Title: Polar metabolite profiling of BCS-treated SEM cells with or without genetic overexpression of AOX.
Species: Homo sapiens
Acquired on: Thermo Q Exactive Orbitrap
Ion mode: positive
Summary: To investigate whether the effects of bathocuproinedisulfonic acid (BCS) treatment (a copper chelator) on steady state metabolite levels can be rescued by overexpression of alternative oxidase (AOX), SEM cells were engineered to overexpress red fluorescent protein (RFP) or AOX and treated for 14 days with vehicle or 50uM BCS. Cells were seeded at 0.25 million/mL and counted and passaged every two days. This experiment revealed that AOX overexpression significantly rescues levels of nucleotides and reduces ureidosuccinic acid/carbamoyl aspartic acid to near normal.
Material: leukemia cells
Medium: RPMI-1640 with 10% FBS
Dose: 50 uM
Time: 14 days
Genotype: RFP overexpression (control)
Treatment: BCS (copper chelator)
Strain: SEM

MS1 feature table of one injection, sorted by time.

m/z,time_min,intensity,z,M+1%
114.037,2.07,3.4e5,-,-
200.164,2.07,3.2e5,-,-
144.138,2.07,1.9e5,-,-
97.064,2.07,1.9e5,-,-
312.113,2.07,1.8e5,-,-
207.138,2.07,1.7e5,-,-
664.453,2.07,1.7e5,-,-
243.158,2.07,1.6e5,-,-
123.080,2.09,4.9e5,-,-
352.130,2.09,4.9e5,-,-
393.157,2.09,4.1e5,-,-
241.169,2.09,3.9e5,-,-
91.054,2.09,2.8e5,-,-
373.059,2.09,2.6e5,-,-
233.078,2.09,2.6e5,-,-
288.216,2.09,2.2e5,-,-
137.096,2.09,2.2e5,-,-
139.075,2.09,2.1e5,-,-
150.127,2.09,1.9e5,-,-
237.195,2.09,1.6e5,-,-
252.059,2.12,3.5e5,-,-
220.132,2.12,2.8e5,-,-
274.201,2.12,2.5e5,-,-
608.383,2.12,2.5e5,-,-
186.148,2.12,2.0e5,-,-
285.093,2.12,2.0e5,-,-
278.159,2.12,1.9e5,-,-
210.148,2.12,1.8e5,-,-
341.996,2.12,1.7e5,-,-
286.211,2.12,1.6e5,-,-
286.200,2.12,1.6e5,-,-
801.612,2.12,1.5e5,-,-
272.137,2.12,1.5e5,-,-
229.143,2.12,1.4e5,-,-
197.117,2.12,1.4e5,-,-
650.639,2.12,1.1e5,-,-
147.091,2.12,1.1e5,-,-
210.185,2.12,9.5e4,-,-
281.195,2.14,4.7e5,-,-
564.355,2.14,3.7e5,-,-
974.740,2.14,3.0e5,-,-
788.664,2.14,3.0e5,-,-
230.117,2.14,2.9e5,-,-
169.085,2.14,2.4e5,-,-
191.127,2.14,2.3e5,-,-
329.242,2.14,1.9e5,-,-
371.324,2.14,1.8e5,-,-
310.109,2.14,1.7e5,-,-
230.138,2.14,1.5e5,-,-
324.200,2.14,1.4e5,-,-
168.138,2.14,1.3e5,-,-
465.076,2.14,1.2e5,-,-
274.273,2.17,3.8e5,-,-
183.101,2.17,3.5e5,-,-
199.169,2.17,2.6e5,-,-
380.034,2.17,2.6e5,-,-
155.106,2.17,2.5e5,-,-
413.020,2.17,2.1e5,-,-
513.113,2.17,1.8e5,-,-
270.169,2.17,1.5e5,-,-
299.195,2.17,1.5e5,-,-
301.211,2.17,1.4e5,-,-
123.099,2.17,1.1e5,-,-
300.288,2.17,1.0e5,-,-
180.101,2.19,5.1e5,-,-
294.154,2.19,4.5e5,-,-
227.177,2.19,4.0e5,-,-
173.132,2.19,4.0e5,-,-
277.127,2.19,3.5e5,-,-
138.127,2.19,3.3e5,-,-
124.112,2.19,3.3e5,-,-
331.257,2.19,3.1e5,-,-
282.145,2.19,3.0e5,-,-
191.142,2.19,3.0e5,-,-
345.284,2.19,2.9e5,-,-
202.180,2.19,2.8e5,-,-
395.993,2.19,2.8e5,-,-
72.044,2.19,2.3e5,-,-
346.155,2.19,2.3e5,-,-
149.117,2.19,2.2e5,-,-
174.112,2.19,2.2e5,-,-
136.112,2.19,2.1e5,-,-
190.158,2.19,2.1e5,-,-
347.251,2.19,2.1e5,-,-
245.188,2.19,2.0e5,-,-
128.107,2.19,1.8e5,-,-
214.143,2.19,1.4e5,-,-
491.038,2.19,1.3e5,-,-
177.127,2.19,1.3e5,-,-
125.096,2.19,1.2e5,-,-
517.120,2.22,4.3e5,-,-
432.308,2.22,3.2e5,1,32
499.098,2.22,2.7e5,-,-
200.128,2.22,2.2e5,-,-
247.087,2.22,2.2e5,-,-
414.297,2.22,2.1e5,-,-
209.138,2.22,2.0e5,-,-
150.091,2.22,1.5e5,-,-
215.127,2.22,1.2e5,-,-
166.122,2.22,9.8e4,-,-
223.153,2.24,3.4e5,-,-
273.216,2.24,3.2e5,-,-
238.044,2.24,2.5e5,-,-
450.319,2.24,2.5e5,-,-
164.073,2.24,2.4e5,-,-
267.180,2.24,1.7e5,-,-
327.981,2.24,1.6e5,-,-
140.107,2.24,1.1e5,-,-
165.102,2.27,4.1e5,-,-
213.148,2.27,1.6e5,-,-
229.190,2.27,1.6e5,-,-
158.095,2.27,1.1e5,-,-
274.164,2.27,1.1e5,-,-
298.126,2.27,9.6e4,-,-
516.006,2.29,5.6e5,1,29
451.060,2.29,4.2e5,-,-
251.174,2.29,4.2e5,-,-
288.227,2.29,2.8e5,-,-
165.112,2.29,2.3e5,-,-
149.132,2.29,2.0e5,-,-
340.210,2.29,2.0e5,-,-
219.112,2.29,1.7e5,-,-
155.117,2.29,1.6e5,-,-
280.237,2.29,1.4e5,-,-
253.164,2.29,1.4e5,-,-
732.601,2.29,8.9e4,-,-
233.124,2.32,4.2e5,-,-
227.211,2.32,3.8e5,-,-
313.966,2.32,3.8e5,-,-
179.127,2.32,3.7e5,-,-
265.164,2.32,3.4e5,-,-
219.056,2.32,3.3e5,-,-
485.081,2.32,3.1e5,-,-
555.040,2.32,3.1e5,-,-
216.122,2.32,3.0e5,-,-
156.080,2.32,2.5e5,-,-
156.138,2.32,2.4e5,-,-
274.150,2.32,2.3e5,-,-
298.163,2.32,2.3e5,-,-
243.054,2.32,2.3e5,-,-
152.107,2.32,1.9e5,-,-
194.117,2.32,1.7e5,-,-
136.075,2.32,1.6e5,-,-
153.102,2.32,1.4e5,-,-
154.122,2.32,1.3e5,-,-
156.101,2.32,1.3e5,-,-
126.091,2.32,1.3e5,-,-
197.153,2.32,1.2e5,-,-
137.059,2.32,1.2e5,-,-
313.174,2.32,1.2e5,-,-
202.118,2.32,1.1e5,-,-
280.153,2.32,1.1e5,-,-
151.075,2.32,1.1e5,-,-
123.091,2.32,8.8e4,-,-
133.086,2.34,5.5e5,-,-
170.153,2.34,5.3e5,-,-
174.148,2.34,4.8e5,-,-
242.174,2.34,4.8e5,-,-
367.003,2.34,4.7e5,-,-
196.096,2.34,4.6e5,-,-
262.150,2.34,4.5e5,-,-
177.112,2.34,3.4e5,-,-
341.168,2.34,3.1e5,-,-
195.076,2.34,3.0e5,-,-
251.148,2.34,2.8e5,-,-
215.138,2.34,2.5e5,-,-
246.169,2.34,2.4e5,-,-
186.112,2.34,2.3e5,-,-
437.045,2.34,2.1e5,-,-
304.108,2.34,2.0e5,-,-
409.029,2.34,2.0e5,-,-
347.083,2.34,1.6e5,-,-
153.127,2.34,1.6e5,-,-
151.086,2.34,1.6e5,-,-
244.154,2.34,1.5e5,-,-
226.143,2.34,1.4e5,-,-
212.128,2.34,1.4e5,-,-
185.117,2.34,1.4e5,-,-
227.127,2.34,1.4e5,-,-
471.067,2.34,1.4e5,-,-
180.076,2.34,1.4e5,-,-
139.075,2.34,1.2e5,-,-
228.122,2.34,1.2e5,-,-
260.148,2.34,1.2e5,-,-
337.258,2.34,1.1e5,-,-
344.204,2.34,1.0e5,-,-
183.112,2.37,3.1e5,-,-
184.133,2.37,2.9e5,-,-
180.080,2.37,2.0e5,-,-
356.252,2.37,1.4e5,-,-
160.133,2.37,1.3e5,-,-
226.107,2.37,9.4e4,-,-
212.149,2.39,4.9e5,-,-
154.044,2.39,1.1e5,-,-
189.196,2.39,8.3e4,-,-
283.029,2.42,2.3e5,-,-
231.170,2.42,1.5e5,-,-
146.165,2.42,8.7e4,-,-
250.050,2.42,8.5e4,-,-
204.123,2.42,5.0e4,-,-
234.076,2.44,3.3e5,-,-
213.087,2.44,2.1e5,-,-
142.086,2.44,1.1e5,-,-
215.978,2.44,9.0e4,-,-
159.185,2.44,7.9e4,-,-
725.551,2.44,6.6e4,-,-
152.128,2.44,6.2e4,-,-
300.070,2.44,6.1e4,-,-
181.097,2.44,6.0e4,-,-
123.117,2.44,4.8e4,-,-
207.159,2.44,4.6e4,-,-
247.166,2.47,4.5e5,1,12
290.093,2.47,7.7e4,-,-
327.076,2.47,7.4e4,-,-
354.335,2.47,7.0e4,-,-
255.060,2.47,6.3e4,-,-
199.071,2.47,6.0e4,-,-
254.096,2.47,6.0e4,-,-
187.144,2.47,5.8e4,-,-
169.122,2.47,5.7e4,-,-
179.081,2.47,4.6e4,-,-
139.123,2.49,2.6e5,-,-
227.175,2.49,7.6e4,-,-
253.179,2.49,4.9e4,-,-
233.174,2.49,4.7e4,-,-
204.080,2.52,1.9e5,-,-
261.047,2.52,1.1e5,-,-
256.092,2.54,3.3e5,-,-
139.086,2.54,2.8e5,-,-
124.075,2.54,2.4e5,-,-
214.107,2.54,1.1e5,-,-
221.055,2.54,9.9e4,-,-
284.123,2.54,7.0e4,-,-
198.052,2.57,2.9e5,-,-
121.076,2.57,2.7e5,-,-
239.078,2.57,1.2e5,-,-
270.096,2.57,1.1e5,-,-
199.096,2.57,9.6e4,-,-
160.075,2.57,7.5e4,-,-
515.411,2.57,7.4e4,-,-
174.204,2.57,6.3e4,-,-
648.623,2.57,5.6e4,-,-
222.052,2.59,2.0e5,-,-
169.133,2.59,1.3e5,-,-
123.040,2.59,6.6e4,-,-
213.123,2.59,6.5e4,-,-
158.081,2.59,6.4e4,-,-
72.081,2.59,5.8e4,-,-
277.199,2.59,5.0e4,-,-
235.169,2.59,4.3e4,-,-
781.584,2.59,4.3e4,-,-
297.241,2.59,4.2e4,-,-
169.097,2.62,4.3e5,-,-
172.096,2.62,2.4e5,-,-
150.074,2.62,6.8e4,-,-
531.407,2.62,4.9e4,-,-
219.174,2.62,4.7e4,-,-
208.015,2.64,3.6e5,-,-
211.107,2.64,5.4e4,-,-
283.078,2.64,4.7e4,-,-
611.178,2.64,4.4e4,-,-
285.205,2.64,4.4e4,-,-
383.215,2.67,7.2e4,-,-
261.242,2.67,5.7e4,-,-
187.082,2.67,5.3e4,-,-
75.055,2.67,5.0e4,-,-
360.360,2.67,4.9e4,-,-
213.148,2.67,4.6e4,-,-
81.044,2.67,4.5e4,-,-
147.080,2.67,4.4e4,-,-
332.329,2.69,3.8e5,1,28
210.013,2.69,1.3e5,-,-
116.107,2.69,5.1e4,-,-
201.123,2.69,4.6e4,-,-
170.044,2.72,4.2e5,-,-
188.055,2.72,2.3e5,-,-
313.102,2.72,1.4e5,-,-
343.294,2.72,5.5e4,-,-
179.081,2.72,4.4e4,-,-
89.059,2.74,3.9e5,-,-
127.050,2.74,2.9e5,-,-
229.070,2.74,1.2e5,-,-
228.047,2.74,1.2e5,-,-
533.442,2.74,6.2e4,-,-
194.080,2.74,5.7e4,-,-
263.041,2.74,5.5e4,-,-
95.060,2.74,5.2e4,-,-
276.077,2.74,3.9e4,-,-
256.154,2.74,3.9e4,-,-
100.075,2.77,2.4e5,-,-
206.138,2.77,8.3e4,-,-
290.268,2.77,8.2e4,-,-
299.950,2.77,6.8e4,-,-
116.016,2.77,6.8e4,-,-
246.133,2.77,4.4e4,-,-
268.960,2.79,4.4e5,-,-
125.071,2.79,2.7e5,-,-
202.143,2.79,1.4e5,-,-
165.048,2.79,1.1e5,-,-
171.076,2.79,7.1e4,-,-
110.060,2.79,6.2e4,-,-
403.303,2.79,6.1e4,-,-
431.381,2.79,5.3e4,-,-
568.988,2.82,1.8e5,1,26
214.070,2.82,1.2e5,-,-
207.123,2.82,7.8e4,-,-
159.149,2.82,6.0e4,-,-
482.403,2.82,5.4e4,-,-
283.189,2.82,5.3e4,-,-
115.123,2.82,4.9e4,-,-
294.053,2.82,4.8e4,-,-
184.038,2.82,4.8e4,-,-
174.148,2.82,4.4e4,-,-
130.086,2.84,3.1e5,-,-
253.104,2.84,2.3e5,-,-
433.029,2.84,6.7e4,-,-
229.154,2.84,6.2e4,-,-
211.132,2.84,5.3e4,-,-
153.065,2.84,3.9e4,-,-
131.081,2.87,1.0e5,-,-
301.065,2.87,9.5e4,-,-
136.100,2.87,6.0e4,-,-
300.143,2.87,5.6e4,-,-
283.091,2.87,5.4e4,-,-
139.988,2.87,4.0e4,-,-
241.059,2.90,4.6e5,-,-
296.097,2.90,3.3e5,-,-
298.095,2.90,2.5e5,-,-
299.086,2.90,1.6e5,-,-
543.065,2.90,1.5e5,-,-
206.066,2.90,1.1e5,-,-
347.079,2.90,1.1e5,-,-
276.195,2.90,7.2e4,-,-
255.074,2.90,6.8e4,-,-
514.930,2.90,5.9e4,-,-
304.247,2.90,5.9e4,-,-
252.049,2.90,5.8e4,-,-
524.081,2.90,5.8e4,-,-
279.179,2.90,5.7e4,-,-
489.088,2.90,5.5e4,-,-
196.060,2.90,5.4e4,-,-
233.174,2.90,5.3e4,-,-
244.154,2.90,5.1e4,-,-
252.996,2.90,5.1e4,-,-
384.293,2.90,4.5e4,-,-
388.055,2.90,4.5e4,-,-
506.255,2.90,4.2e4,-,-
213.087,2.92,3.6e5,-,-
111.055,2.92,1.9e5,-,-
172.116,2.92,1.5e5,-,-
406.147,2.92,7.6e4,-,-
96.044,2.92,7.6e4,-,-
219.056,2.92,7.1e4,-,-
434.332,2.92,6.9e4,-,-
142.050,2.92,5.5e4,-,-
283.174,2.92,5.3e4,-,-
123.116,2.92,4.2e4,-,-
158.093,2.92,4.2e4,-,-
451.067,2.92,3.8e4,-,-
118.050,2.95,3.6e5,-,-
202.180,2.95,2.6e5,-,-
265.070,2.95,2.5e5,-,-
197.044,2.95,1.5e5,-,-
168.065,2.95,1.5e5,-,-
412.036,2.95,9.6e4,-,-
272.137,2.95,8.4e4,-,-
684.194,2.95,6.3e4,-,-
72.044,2.95,6.0e4,-,-
89.079,2.95,5.4e4,-,-
100.039,2.95,4.7e4,-,-
152.081,2.95,4.5e4,-,-
137.071,2.97,3.6e5,-,-
128.051,2.97,3.2e5,-,-
208.154,2.97,2.9e5,-,-
74.060,2.97,2.8e5,-,-
167.094,2.97,2.8e5,-,-
113.071,2.97,2.4e5,-,-
157.169,2.97,2.3e5,-,-
165.066,2.97,1.1e5,-,-
132.065,2.97,1.1e5,-,-
138.055,2.97,9.5e4,-,-
127.055,2.97,9.2e4,-,-
174.076,2.97,8.8e4,-,-
162.102,2.97,8.7e4,-,-
539.168,2.97,6.5e4,-,-
388.252,2.97,6.3e4,-,-
157.097,2.97,6.2e4,-,-
219.097,2.97,5.7e4,-,-
135.117,2.97,5.2e4,-,-
207.137,2.97,5.1e4,-,-
311.185,2.97,5.0e4,-,-
143.081,2.97,4.9e4,-,-
191.143,2.97,4.1e4,-,-
278.074,3.00,1.2e5,-,-
199.107,3.00,8.6e4,-,-
184.060,3.00,8.0e4,-,-
164.143,3.00,7.6e4,-,-
180.065,3.00,7.6e4,-,-
203.062,3.00,7.2e4,-,-
280.161,3.00,6.4e4,-,-
